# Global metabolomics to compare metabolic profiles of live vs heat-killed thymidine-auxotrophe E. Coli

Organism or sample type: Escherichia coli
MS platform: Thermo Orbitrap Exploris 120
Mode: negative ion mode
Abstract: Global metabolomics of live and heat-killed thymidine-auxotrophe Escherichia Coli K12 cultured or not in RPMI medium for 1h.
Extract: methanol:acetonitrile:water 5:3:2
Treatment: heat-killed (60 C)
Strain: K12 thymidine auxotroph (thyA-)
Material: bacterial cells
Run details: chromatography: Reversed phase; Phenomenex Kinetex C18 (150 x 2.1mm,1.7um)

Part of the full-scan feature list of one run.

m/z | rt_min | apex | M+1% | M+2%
304.959 | 0.65 | 3.6e4 | - | -
280.078 | 0.65 | 3.6e4 | - | -
138.039 | 0.66 | 5.1e5 | - | -
93.046 | 0.66 | 3.5e5 | - | -
115.921 | 0.66 | 3.1e5 | - | -
203.092 | 0.66 | 1.8e5 | - | -
248.054 | 0.66 | 1.7e5 | - | -
198.075 | 0.66 | 1.6e5 | - | -
262.070 | 0.66 | 1.3e5 | - | -
185.082 | 0.66 | 1.1e5 | - | -
289.946 | 0.66 | 5.4e4 | - | -
266.089 | 0.66 | 5.1e4 | - | -
232.944 | 0.66 | 4.9e4 | - | -
181.992 | 0.66 | 4.3e4 | - | -
130.087 | 0.66 | 2.5e5 | - | -
66.010 | 0.66 | 1.7e5 | - | -
212.090 | 0.66 | 6.2e4 | - | -
285.083 | 0.66 | 4.1e4 | - | -
436.928 | 0.67 | 8.1e4 | - | -
166.994 | 0.67 | 4.2e5 | - | -
152.978 | 0.67 | 1.5e5 | - | -
239.078 | 0.67 | 9.9e4 | - | -
101.934 | 0.67 | 9.2e4 | - | -
131.944 | 0.67 | 7.7e4 | - | -
288.953 | 0.67 | 7.6e4 | - | -
127.004 | 0.67 | 6.6e4 | - | -
312.095 | 0.67 | 5.1e4 | - | -
558.924 | 0.67 | 5.0e4 | - | -
290.924 | 0.67 | 4.4e4 | - | -
332.958 | 0.67 | 3.6e4 | - | -
100.934 | 0.68 | 6.6e5 | - | -
115.921 | 0.68 | 4.5e5 | - | -
134.047 | 0.68 | 1.7e5 | - | -
234.981 | 0.68 | 1.4e5 | - | -
121.030 | 0.68 | 1.3e5 | - | -
384.973 | 0.68 | 1.2e5 | - | -
220.965 | 0.68 | 8.5e4 | - | -
354.925 | 0.68 | 7.7e4 | - | -
490.936 | 0.68 | 5.5e4 | - | -
452.960 | 0.68 | 5.4e4 | - | -
116.921 | 0.68 | 4.9e4 | - | -
144.923 | 0.68 | 3.7e4 | - | -
368.940 | 0.68 | 1.5e5 | - | -
246.981 | 0.68 | 1.3e5 | - | -
370.957 | 0.68 | 7.6e4 | - | -
504.915 | 0.68 | 6.4e4 | - | -
408.933 | 0.68 | 6.0e4 | - | -
476.921 | 0.68 | 5.1e4 | - | -
422.949 | 0.68 | 5.1e4 | - | -
422.912 | 0.68 | 4.3e4 | - | -
356.941 | 0.68 | 3.8e4 | - | -
84.991 | 0.69 | 4.6e5 | - | -
302.969 | 0.69 | 1.9e5 | - | -
300.953 | 0.69 | 1.7e5 | - | -
518.931 | 0.69 | 9.5e4 | - | -
113.022 | 0.69 | 8.9e4 | - | -
132.923 | 0.69 | 5.8e4 | - | -
326.930 | 0.69 | 4.2e4 | - | -
103.040 | 0.69 | 1.9e5 | - | -
340.945 | 0.69 | 6.9e4 | - | -
123.019 | 0.69 | 3.5e4 | - | -
99.006 | 0.69 | 6.1e5 | 2 | -
152.978 | 0.69 | 1.5e5 | - | -
232.966 | 0.70 | 2.6e5 | - | -
218.950 | 0.70 | 2.1e5 | - | -
286.937 | 0.70 | 9.7e4 | - | -
258.942 | 0.70 | 7.1e4 | - | -
97.041 | 0.70 | 5.6e4 | - | -
354.961 | 0.70 | 5.0e4 | - | -
190.955 | 0.70 | 1.2e5 | - | -
288.948 | 0.70 | 3.9e4 | - | -
158.941 | 0.70 | 3.6e4 | - | -
126.965 | 0.71 | 5.9e5 | - | -
159.939 | 0.71 | 2.1e5 | - | -
103.040 | 0.71 | 1.9e5 | - | -
161.936 | 0.71 | 8.8e4 | - | -
272.958 | 0.71 | 7.2e4 | - | -
142.925 | 0.71 | 4.8e4 | - | -
338.930 | 0.71 | 4.4e4 | - | -
238.913 | 0.72 | 1.4e5 | - | -
162.931 | 0.72 | 7.7e4 | - | -
100.986 | 0.72 | 3.9e4 | - | -
286.974 | 0.72 | 4.5e4 | - | -
352.945 | 0.72 | 3.6e4 | - | -
117.929 | 0.73 | 1.8e5 | - | -
204.971 | 0.73 | 9.3e4 | - | -
195.906 | 0.73 | 9.2e4 | - | -
270.942 | 0.73 | 4.7e4 | - | -
118.927 | 0.73 | 4.4e4 | - | -
162.960 | 0.73 | 4.3e4 | - | -
194.906 | 0.74 | 6.5e5 | - | -
134.895 | 0.75 | 4.4e5 | - | -
136.892 | 0.76 | 1.8e5 | - | -
98.025 | 0.76 | 4.7e4 | - | -
118.927 | 0.77 | 5.2e4 | - | -
134.895 | 0.77 | 4.9e5 | - | -
66.010 | 0.79 | 1.5e5 | - | -
177.968 | 0.80 | 3.4e5 | - | -
162.893 | 0.80 | 2.4e5 | - | -
98.025 | 0.80 | 6.6e4 | - | -
